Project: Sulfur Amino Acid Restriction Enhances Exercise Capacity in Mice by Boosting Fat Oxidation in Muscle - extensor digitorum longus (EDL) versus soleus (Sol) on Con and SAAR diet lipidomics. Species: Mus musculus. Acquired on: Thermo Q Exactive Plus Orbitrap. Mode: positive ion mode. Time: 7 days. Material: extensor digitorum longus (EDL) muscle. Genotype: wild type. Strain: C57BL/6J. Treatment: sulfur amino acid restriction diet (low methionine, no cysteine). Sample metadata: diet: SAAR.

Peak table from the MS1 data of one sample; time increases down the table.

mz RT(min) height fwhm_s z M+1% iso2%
466.259 15.34 3.6e5 42 1 30 -
569.454 15.34 3.4e5 8 - - -
637.624 15.34 3.2e5 75 - - -
576.535 15.34 3.1e5 7 - - -
824.661 15.34 2.7e5 11 1 58 -
814.514 15.34 2.6e5 13 1 44 -
447.383 15.34 2.6e5 8 - - -
570.458 15.34 2.5e5 20 - - -
704.728 15.34 2.1e5 10 - - -
385.273 15.34 2.0e5 10 - - -
753.429 15.34 2.0e5 43 3 124 -
764.539 15.34 1.9e5 7 - - -
614.484 15.34 1.9e5 22 - - -
936.750 15.36 1.7e6 13 1 55 19
622.650 15.36 1.5e6 10 1 43 -
647.423 15.36 1.2e6 8 1 39 -
730.682 15.36 1.0e6 36 - - -
646.577 15.36 9.9e5 8 1 50 -
768.756 15.36 8.4e5 32 1 57 19
730.541 15.36 8.1e5 8 1 45 -
797.687 15.36 7.3e5 28 1 57 -
634.577 15.36 7.3e5 8 1 41 -
734.527 15.36 6.7e5 10 1 42 -
744.698 15.36 6.5e5 29 1 51 -
436.269 15.36 5.8e5 53 1 30 -
754.740 15.36 5.1e5 36 1 54 -
592.530 15.36 4.8e5 10 1 42 -
782.772 15.36 3.7e5 33 - - -
405.372 15.36 3.7e5 11 - - -
760.693 15.36 3.5e5 33 1 55 -
258.279 15.36 3.5e5 38 - - -
748.543 15.36 2.8e5 10 1 73 -
781.693 15.36 2.7e5 26 1 48 -
688.340 15.36 2.3e5 7 - - -
750.733 15.36 2.1e5 15 - - -
811.702 15.36 2.0e5 11 - - -
492.405 15.36 1.9e5 29 - - -
799.668 15.38 1.8e6 19 1 48 16
358.201 15.38 1.4e6 46 - - -
818.734 15.38 1.1e6 32 1 51 20
743.678 15.38 5.8e5 43 1 51 -
605.623 15.38 5.7e5 10 1 48 -
752.761 15.38 4.8e5 33 1 51 -
738.745 15.38 3.0e5 32 - - -
251.164 15.38 2.9e5 40 - - -
720.511 15.38 2.8e5 10 - - -
767.678 15.38 2.6e5 31 1 63 -
692.728 15.38 2.5e5 10 1 64 -
766.777 15.38 2.4e5 32 - - -
816.718 15.38 2.2e5 31 - - -
770.714 15.38 2.2e5 21 1 51 -
525.467 15.38 2.2e5 14 - - -
786.745 15.41 1.3e6 24 1 67 14
802.575 15.41 9.0e5 11 1 52 -
478.389 15.41 8.7e5 22 - - -
464.373 15.41 7.1e5 33 1 34 -
621.629 15.41 5.2e5 11 1 39 -
820.522 15.41 3.6e5 15 1 45 -
708.577 15.41 3.5e5 19 - - -
739.704 15.41 2.6e5 18 - - -
594.619 15.41 2.6e5 13 - - -
941.705 15.41 2.4e5 15 1 62 -
569.397 15.41 2.3e5 8 - - -
860.745 15.41 2.3e5 32 1 56 -
458.363 15.43 1.0e6 10 1 32 -
725.230 15.43 4.7e5 10 1 50 35
529.462 15.43 3.9e5 11 1 34 -
766.554 15.43 3.1e5 10 - - -
658.293 15.43 2.8e5 8 - - -
712.234 15.45 1.2e6 8 1 58 40
766.282 15.45 1.1e6 8 1 61 42
749.230 15.45 8.9e5 10 1 67 -
746.605 15.45 7.7e5 15 1 41 -
754.281 15.45 5.4e5 8 1 62 41
618.513 15.45 4.1e5 21 1 41 -
763.245 15.45 3.3e5 8 1 66 -
700.542 15.45 3.3e5 8 - - -
640.587 15.45 3.2e5 11 - - -
541.483 15.45 3.0e5 10 - - -
706.540 15.45 3.0e5 11 1 56 -
846.729 15.45 2.6e5 35 - - -
764.762 15.45 2.3e5 36 - - -
679.450 15.45 2.2e5 11 - - -
726.249 15.45 2.2e5 8 - - -
783.775 15.45 2.1e5 31 - - -
756.261 15.45 2.1e5 7 - - -
691.651 15.45 2.0e5 7 - - -
962.766 15.47 1.8e6 17 1 58 20
565.437 15.47 1.6e6 8 1 38 -
639.640 15.47 1.4e6 10 1 46 -
264.268 15.47 1.3e6 14 1 20 -
523.473 15.47 1.2e6 13 1 34 -
313.273 15.47 9.2e5 13 1 20 -
714.557 15.47 8.0e5 8 1 41 96
285.242 15.47 7.6e5 11 - - -
667.673 15.47 6.7e5 8 1 49 -
530.530 15.47 5.7e5 10 1 33 -
790.703 15.47 4.1e5 35 - - -
624.604 15.47 4.0e5 10 - - -
655.635 15.47 3.5e5 10 - - -
